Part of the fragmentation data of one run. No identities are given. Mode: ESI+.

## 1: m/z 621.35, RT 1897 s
191.80 1
261.09 1
274.10 6
311.92 1
326.17 1
404.23 1
449.19 1
463.37 1
515.43 1
527.82 1
529.38 28
530.46 1
541.57 1
548.25 2
593.50 1
604.38 1
605.74 1
606.55 1
619.47 2
621.27 100

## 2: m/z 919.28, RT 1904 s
319.59 2
321.00 1
365.00 1
387.57 4
407.13 2
471.08 21
517.50 1
543.18 7
601.21 2
601.97 1
603.10 45
604.05 2
641.34 1
663.14 100
664.09 4
697.06 5
727.12 2
799.37 10
842.32 1
858.50 1
859.27 71
860.31 4
886.19 2
891.16 3
900.98 2
917.58 9
919.32 72

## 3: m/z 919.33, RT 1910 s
320.85 2
387.53 1
406.76 3
471.12 18
543.07 10
592.99 1
603.17 56
604.21 5
625.14 1
634.76 1
663.16 100
664.14 6
697.24 4
799.34 10
813.75 2
858.53 2
859.31 71
860.14 7
885.81 1
900.74 2
917.49 4
919.33 68

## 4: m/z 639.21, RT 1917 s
503.16 2
507.13 1
508.20 1
535.17 26
551.29 8
552.16 60
561.10 8
579.11 26
580.01 4
589.01 2
593.14 2
595.13 32
607.05 2
611.16 1
621.08 100
639.05 4

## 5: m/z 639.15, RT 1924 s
503.20 1
507.20 1
508.23 2
535.19 24
535.95 2
551.29 8
552.14 63
561.17 6
579.16 25
580.01 1
589.09 1
593.28 2
595.09 32
607.03 3
620.37 1
621.09 100
624.22 1
639.09 6

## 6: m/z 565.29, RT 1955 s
460.50 1
477.22 2
478.18 1
488.10 1
489.28 2
505.34 3
506.21 2
508.38 1
509.42 1
515.23 2
519.35 1
522.25 1
533.17 5
534.11 1
536.19 6
537.23 18
538.22 9
547.21 76
548.24 39
550.11 1
551.19 1
565.19 100

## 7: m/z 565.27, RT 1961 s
401.20 1
422.32 1
477.27 4
478.32 2
489.29 2
505.23 7
506.23 2
508.09 1
509.34 1
515.27 2
533.11 3
534.16 2
536.20 4
537.23 26
538.26 8
546.57 1
547.22 91
548.25 39
551.17 2
565.23 100

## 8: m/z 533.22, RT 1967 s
461.20 1
488.38 1
504.37 1
505.24 15
506.25 8
515.30 4
516.21 1
533.20 100

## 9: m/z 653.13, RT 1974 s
507.37 1
508.24 1
535.20 23
551.25 9
552.15 63
561.12 7
565.62 1
566.35 1
579.14 25
580.20 5
589.18 2
593.11 1
607.08 5
609.13 41
624.58 1
625.21 2
634.36 2
635.08 100
638.09 2
653.10 3

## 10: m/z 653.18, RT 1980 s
503.28 1
507.19 1
508.16 1
535.20 25
549.12 4
551.19 11
552.15 60
561.18 5
566.11 6
579.10 18
580.07 2
588.92 3
593.11 3
607.06 2
609.13 38
625.06 3
635.06 100
653.07 4

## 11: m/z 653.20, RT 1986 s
535.17 20
549.13 6
551.23 6
552.18 40
561.09 4
566.02 9
574.99 2
579.14 17
580.00 2
588.97 1
593.11 3
607.15 3
609.11 33
625.12 3
635.06 100
653.10 2

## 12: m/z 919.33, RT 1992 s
264.91 1
320.82 2
327.13 1
387.48 2
406.86 2
410.63 2
425.04 1
471.06 100
513.49 1
543.11 5
603.14 39
604.21 7
663.11 57
664.15 4
799.48 2
859.26 36
860.28 4
919.34 70

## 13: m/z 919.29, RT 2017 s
278.96 1
321.01 3
346.95 2
411.11 2
471.09 100
516.91 1
543.10 5
561.05 1
602.54 1
603.18 46
604.14 4
620.87 2
663.13 56
664.17 2
859.31 57
860.31 5
919.30 85

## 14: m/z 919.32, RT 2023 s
264.90 3
278.97 2
320.93 1
378.69 1
405.89 1
406.82 1
411.18 1
471.05 100
472.09 5
517.15 2
543.00 2
603.14 57
604.19 4
621.01 2
648.13 1
663.16 56
664.18 4
697.36 2
799.54 1
844.93 1
858.74 4
859.35 46
860.34 14
919.28 91

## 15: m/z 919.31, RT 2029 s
278.97 2
320.47 2
321.15 3
346.96 2
364.90 1
387.10 3
406.94 2
411.14 1
446.57 1
470.34 2
471.04 100
543.06 4
603.10 50
604.06 9
621.03 1
663.12 44
664.08 3
799.38 1
858.69 2
859.32 65
860.26 14
919.27 86

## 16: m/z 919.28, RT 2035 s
278.93 4
320.88 4
347.09 1
406.97 1
411.11 1
424.77 1
426.30 1
471.06 100
471.85 1
543.16 4
561.33 1
603.09 76
604.12 3
663.17 57
664.23 1
682.91 1
697.17 1
798.99 1
799.65 2
858.68 2
859.34 71
860.33 10
919.31 82

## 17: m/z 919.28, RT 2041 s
278.96 1
318.54 1
321.03 2
387.61 2
406.88 2
411.12 2
471.06 100
517.15 2
543.14 2
603.20 48
604.13 10
620.93 1
622.07 2
663.13 43
664.18 4
697.25 2
799.34 2
817.39 1
858.46 1
859.28 69
860.42 5
890.29 2
900.76 2
917.71 2
919.31 60

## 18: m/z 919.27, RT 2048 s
265.11 2
265.82 1
278.87 3
317.47 1
319.19 1
320.97 5
387.52 1
411.17 3
471.04 100
471.96 1
537.19 1
543.02 4
603.15 58
604.20 6
618.32 1
621.09 1
663.13 39
663.96 1
696.97 3
731.14 1
858.56 2
859.29 63
860.31 9
881.54 2
917.46 3
919.32 72

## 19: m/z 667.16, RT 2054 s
549.26 14
559.17 1
565.26 6
566.17 29
575.22 4
593.09 12
603.10 3
621.06 3
623.18 20
631.11 1
639.13 2
649.11 100
667.17 2

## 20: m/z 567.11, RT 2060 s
197.05 10
200.91 6
234.89 6
246.88 6
262.50 7
276.86 13
287.12 8
288.82 6
307.08 11
317.00 6
357.23 6
372.86 9
383.10 9
387.35 6
393.10 7
399.30 9
402.03 11
414.12 8
428.79 11
441.26 8
465.04 9
466.23 7
467.13 8
468.25 8
475.12 7
549.23 100
552.09 24
567.17 66

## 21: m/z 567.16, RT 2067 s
196.97 6
200.95 6
218.77 7
221.04 6
233.04 10
235.10 9
236.83 10
284.82 9
303.21 10
317.00 10
357.27 8
361.03 24
373.15 6
375.06 9
401.05 13
413.21 8
414.08 14
415.36 7
427.11 11
466.94 9
469.23 9
475.10 29
487.85 9
531.19 22
549.23 100
550.26 8
551.27 9
567.28 30

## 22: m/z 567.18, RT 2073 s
183.17 14
184.91 8
224.84 9
285.36 7
288.86 9
334.84 7
341.20 8
342.89 12
349.14 11
356.95 9
361.27 12
380.99 7
385.05 7
401.28 12
408.98 7
414.18 11
427.05 20
429.01 7
443.37 8
448.00 7
457.36 9
469.25 8
474.94 19
483.15 8
493.11 11
548.26 10
549.15 100
567.19 26

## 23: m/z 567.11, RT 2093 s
182.92 10
193.71 10
199.09 14
220.94 22
236.81 13
249.31 12
261.20 12
270.97 17
279.15 13
286.67 11
325.12 32
331.23 12
350.03 20
358.12 23
360.29 12
386.83 15
401.09 16
427.34 14
474.75 23
477.23 11
483.07 17
522.13 22
527.47 26
534.41 29
537.16 14
549.20 100
550.99 21
567.19 19

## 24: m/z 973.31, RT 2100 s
543.17 8
575.99 10
612.99 7
621.00 11
643.04 4
664.40 5
669.17 13
679.10 10
690.19 10
694.84 16
696.44 13
697.25 98
707.03 7
713.04 20
721.52 5
735.30 4
747.36 11
751.04 14
807.35 6
849.18 9
855.30 4
881.17 14
882.31 12
888.30 4
901.05 9
923.16 7
941.23 4
973.34 100

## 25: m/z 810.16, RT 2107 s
333.27 4
334.71 6
396.98 5
401.87 14
422.84 7
453.90 3
489.86 11
506.85 4
515.12 6
549.55 13
565.12 5
565.94 5
567.46 4
590.22 9
603.41 5
617.68 4
627.15 11
634.25 14
655.37 5
660.27 5
669.38 7
681.47 6
717.48 10
725.43 17
745.27 18
750.10 20
777.12 29
810.20 100

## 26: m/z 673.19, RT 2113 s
541.18 1
542.05 2
581.33 1
582.41 1
613.07 1
641.15 10
642.17 31
643.19 11
644.19 1
673.17 100

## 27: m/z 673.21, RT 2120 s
542.09 1
543.00 1
581.80 1
582.51 1
613.27 1
641.18 7
642.17 45
643.23 14
644.12 1
673.18 100

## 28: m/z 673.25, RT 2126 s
542.07 3
580.43 1
582.26 3
613.28 1
641.29 7
642.19 60
643.20 21
644.21 2
673.16 100

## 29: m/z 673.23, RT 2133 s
542.00 2
581.33 2
611.07 1
613.33 1
641.23 4
642.18 52
643.22 24
644.30 4
655.27 1
673.16 100

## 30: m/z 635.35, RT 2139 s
514.99 1
534.36 1
561.24 38
562.27 11
563.31 2
564.19 1
589.24 5
590.20 1
607.18 2
635.22 100

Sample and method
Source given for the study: six distinct collections of cyanobacteria
Mass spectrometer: LCQ Classic
Preparation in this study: Cyanobacterial extracts fractionated into nine fractions by polarity; LC-MS/MS on an LCQ Classic.
Fraction: F
Title: Molecular networking as a dereplication strategy-Figure 3
MassIVE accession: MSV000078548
